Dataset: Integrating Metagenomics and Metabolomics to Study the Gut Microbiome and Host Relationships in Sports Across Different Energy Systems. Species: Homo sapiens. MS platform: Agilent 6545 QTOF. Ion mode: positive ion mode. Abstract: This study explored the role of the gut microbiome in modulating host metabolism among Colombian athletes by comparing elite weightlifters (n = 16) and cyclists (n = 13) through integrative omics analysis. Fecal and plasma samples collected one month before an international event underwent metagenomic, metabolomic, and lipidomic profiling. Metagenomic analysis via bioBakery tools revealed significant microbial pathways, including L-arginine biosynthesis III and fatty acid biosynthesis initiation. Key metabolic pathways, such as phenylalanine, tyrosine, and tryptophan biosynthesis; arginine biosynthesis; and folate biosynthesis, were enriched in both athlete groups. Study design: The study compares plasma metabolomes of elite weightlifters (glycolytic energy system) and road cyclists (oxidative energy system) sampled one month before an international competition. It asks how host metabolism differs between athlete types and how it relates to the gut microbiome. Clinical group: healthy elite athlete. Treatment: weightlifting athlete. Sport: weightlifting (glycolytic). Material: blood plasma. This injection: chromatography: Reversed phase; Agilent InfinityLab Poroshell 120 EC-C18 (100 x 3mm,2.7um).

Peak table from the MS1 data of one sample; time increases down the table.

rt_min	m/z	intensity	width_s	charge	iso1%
10.90	687.245	2.7e3	5	1	57
10.90	865.342	2.6e3	4	-	-
10.90	642.246	2.5e3	4	-	-
10.90	622.266	2.5e3	5	1	39
10.90	546.798	2.3e3	4	-	-
10.90	240.100	2.2e3	4	-	-
10.90	640.286	2.1e3	5	-	-
10.90	585.252	1.9e3	4	-	-
10.90	588.315	1.9e3	5	-	-
10.90	258.111	1.8e3	6	-	-
10.90	677.216	1.6e3	5	-	-
10.90	786.645	1.4e3	8	-	-
10.90	625.245	1.3e3	5	1	58
10.90	263.238	1.3e3	9	-	-
10.90	602.254	1.3e3	6	-	-
10.92	536.284	3.6e3	4	-	-
10.92	1064.678	2.1e3	5	-	-
10.92	621.303	1.8e3	6	-	-
10.92	641.289	1.6e3	4	-	-
10.93	1087.675	2.1e3	7	-	-
10.93	591.324	2.0e3	6	-	-
10.93	524.294	1.9e3	3	-	-
10.93	606.295	1.7e3	4	-	-
10.95	582.296	4.8e3	4	-	-
10.95	643.258	3.4e3	7	1	52
10.95	586.309	2.7e3	4	-	-
10.95	526.329	2.0e3	8	-	-
10.97	598.260	1.7e3	4	-	-
11.03	293.175	3.2e3	4	1	27
11.05	337.293	3.4e3	6	-	-
11.05	121.072	1.2e3	4	-	-
11.07	385.274	5.5e3	4	-	-
11.07	460.282	5.0e3	4	-	-
11.07	1003.580	4.6e3	4	-	-
11.07	548.274	3.9e3	4	-	-
11.07	577.211	3.8e3	4	-	-
11.07	306.280	3.8e3	4	-	-
11.07	338.343	3.2e3	12	-	-
11.07	516.246	2.4e3	4	-	-
11.07	471.160	1.9e3	4	-	-
11.07	619.493	1.5e3	6	-	-
11.07	795.610	1.4e3	19	1	65
11.07	263.238	1.3e3	16	-	-
11.07	480.342	1.3e3	9	-	-
11.08	508.341	6.8e3	4	-	-
11.08	524.275	6.1e3	4	-	-
11.08	780.554	3.6e3	5	-	-
11.08	256.300	2.6e3	7	-	-
11.08	805.556	2.1e3	5	-	-
11.08	339.344	1.3e3	8	-	-
11.08	107.086	1.3e3	40	-	-
11.10	484.284	2.8e3	4	-	-
11.10	759.626	1.6e3	10	-	-
11.10	610.234	1.5e3	8	-	-
11.10	466.329	1.4e3	8	-	-
11.10	820.525	1.3e3	11	-	-
11.10	302.215	1.3e3	6	-	-
11.12	590.322	8.7e3	4	1	37
11.12	1083.640	5.2e3	5	1	59
11.12	865.343	5.0e3	5	1	44
11.12	997.626	4.3e3	4	1	53
11.12	483.249	3.9e3	7	1	33
11.12	1069.629	2.8e3	4	1	71
11.12	807.337	1.6e3	6	-	-
11.12	617.265	1.5e3	5	-	-
11.12	801.986	1.5e3	4	-	-
11.13	258.110	7.6e3	5	-	-
11.13	806.464	7.1e3	4	2	154
11.13	539.314	6.7e3	4	2	55
11.13	281.296	6.5e3	5	1	21
11.13	574.260	6.0e3	7	1	42
11.13	623.440	5.7e3	4	-	-
11.13	549.299	5.3e3	4	-	-
11.13	532.322	4.7e3	4	-	-
11.13	790.989	4.3e3	4	2	102
11.13	531.325	4.1e3	5	-	-
11.13	637.420	3.1e3	5	-	-
11.13	604.292	2.9e3	6	1	46
11.13	591.262	2.8e3	5	-	-
11.13	578.258	2.7e3	4	-	-
11.13	817.954	1.8e3	4	-	-
11.15	125.000	8.4e3	5	-	-
11.15	1074.657	7.0e3	5	2	130
11.15	1090.127	6.9e3	4	2	137
11.15	818.462	4.1e3	4	2	151
11.15	559.799	3.4e3	4	-	-
11.15	830.461	3.1e3	5	2	151
11.15	240.100	3.0e3	6	-	-
11.15	588.315	2.6e3	8	-	-
11.15	551.815	2.1e3	3	-	-
11.15	832.966	1.9e3	4	-	-
11.15	622.261	1.3e3	8	-	-
11.15	1083.148	1.3e3	4	-	-
11.17	526.329	5.9e3	4	-	-
11.17	558.796	5.3e3	5	-	-
11.17	803.986	5.1e3	4	2	109
11.17	815.986	4.7e3	6	2	86
11.17	1087.155	4.5e3	3	-	-
11.17	598.261	3.2e3	5	-	-
11.17	615.263	3.0e3	6	1	64
11.17	803.492	2.5e3	5	-	-
11.17	1079.179	1.9e3	9	-	-
11.17	628.292	1.9e3	5	-	-
11.17	889.340	1.9e3	4	1	53
11.17	1087.191	1.7e3	6	-	-
11.17	543.824	1.6e3	4	-	-
11.17	841.956	1.5e3	4	-	-
11.17	815.491	1.5e3	5	-	-
11.17	843.462	1.4e3	4	-	-
11.17	284.331	1.2e3	12	-	-
11.18	643.258	6.4e3	5	1	39
11.18	586.308	6.0e3	4	1	29
11.18	633.229	2.6e3	4	1	58
11.18	600.262	2.3e3	4	1	63
11.18	642.248	2.1e3	6	-	-
11.18	570.796	2.0e3	5	2	113
11.20	609.229	4.2e3	5	-	-
11.20	658.293	3.1e3	5	-	-
11.20	687.243	2.9e3	4	-	-
11.20	630.297	2.4e3	4	-	-
11.20	682.292	2.3e3	4	-	-
11.20	109.101	2.1e3	29	-	-
11.20	701.214	2.0e3	3	-	-
11.20	677.216	2.0e3	4	-	-
11.20	625.246	1.7e3	4	-	-
11.22	105.934	2.5e3	15	-	-
11.22	339.346	1.7e3	11	-	-
11.23	496.340	4.8e3	4	-	-
11.23	222.113	1.4e3	25	-	-
11.23	80.940	1.4e3	6	-	-
11.23	135.117	1.3e3	13	-	-
11.25	99.948	4.3e3	12	-	-
11.25	135.044	4.1e3	15	-	-
11.25	77.941	2.9e3	10	-	-
11.25	512.352	1.5e3	5	-	-
11.25	150.112	1.3e3	5	-	-
11.27	133.101	4.1e3	5	-	-
11.27	337.177	2.6e3	4	-	-
11.27	281.052	2.5e3	4	-	-
11.27	105.070	2.2e3	9	-	-
11.28	315.195	6.6e3	5	1	16
11.28	242.285	5.1e3	5	-	-
11.28	468.345	3.9e3	4	1	26
11.28	90.948	3.3e3	11	-	-
11.28	189.091	1.7e3	4	-	-
11.30	194.118	3.9e3	29	-	-
11.30	478.294	3.6e3	5	1	30
11.31	332.331	5.4e3	6	-	-
11.33	186.221	1.5e3	4	-	-
11.35	530.322	1.9e3	4	-	-
11.36	542.322	5.6e3	6	-	-
11.36	521.386	4.0e3	5	-	-
11.36	579.262	3.7e3	6	1	33
11.36	606.297	2.3e3	6	-	-
11.36	558.296	1.8e3	6	-	-
11.38	538.309	7.9e3	6	1	37
11.38	522.797	7.7e3	4	2	104
11.38	258.110	5.5e3	4	-	-
11.38	515.314	5.2e3	4	-	-
11.38	771.967	4.8e3	3	1	55
11.38	166.063	4.5e3	4	-	-
11.38	240.100	4.3e3	6	-	-
11.38	580.292	3.4e3	5	-	-
11.38	613.420	3.1e3	4	-	-
11.38	507.325	2.9e3	5	-	-
11.38	504.309	2.8e3	3	-	-
11.38	578.254	2.6e3	6	-	-
11.38	185.102	2.4e3	5	-	-
11.38	663.245	2.4e3	7	1	51
11.38	567.261	2.3e3	4	-	-
11.38	1033.642	1.9e3	4	-	-
11.38	591.262	1.9e3	7	-	-
11.38	533.787	1.9e3	5	-	-
11.38	1090.593	1.8e3	4	-	-
11.38	588.235	1.5e3	8	-	-
11.38	482.282	1.4e3	5	-	-
11.38	831.498	1.4e3	4	-	-
11.38	296.297	1.2e3	6	-	-
11.40	1035.638	5.7e3	5	1	47
11.40	1074.596	5.6e3	4	1	73
11.40	459.249	4.7e3	6	-	-
11.40	754.990	4.2e3	4	2	101
11.40	524.299	4.2e3	4	-	-
11.40	841.343	3.7e3	6	-	-
11.40	564.316	3.4e3	5	1	32
11.40	600.261	2.2e3	5	-	-
11.40	552.262	1.9e3	4	-	-
11.40	830.553	1.8e3	4	-	-
11.40	592.263	1.4e3	5	-	-
11.40	783.337	1.4e3	5	-	-
11.40	277.217	1.4e3	16	-	-
11.40	863.325	1.3e3	4	-	-
11.41	585.229	5.0e3	7	1	47
11.41	618.248	2.9e3	6	-	-
11.41	616.287	2.6e3	6	-	-
11.41	653.216	2.2e3	7	-	-
11.41	805.319	2.0e3	6	1	50
11.41	601.246	1.8e3	5	-	-
11.41	475.222	1.4e3	5	-	-
11.41	862.433	1.3e3	6	-	-
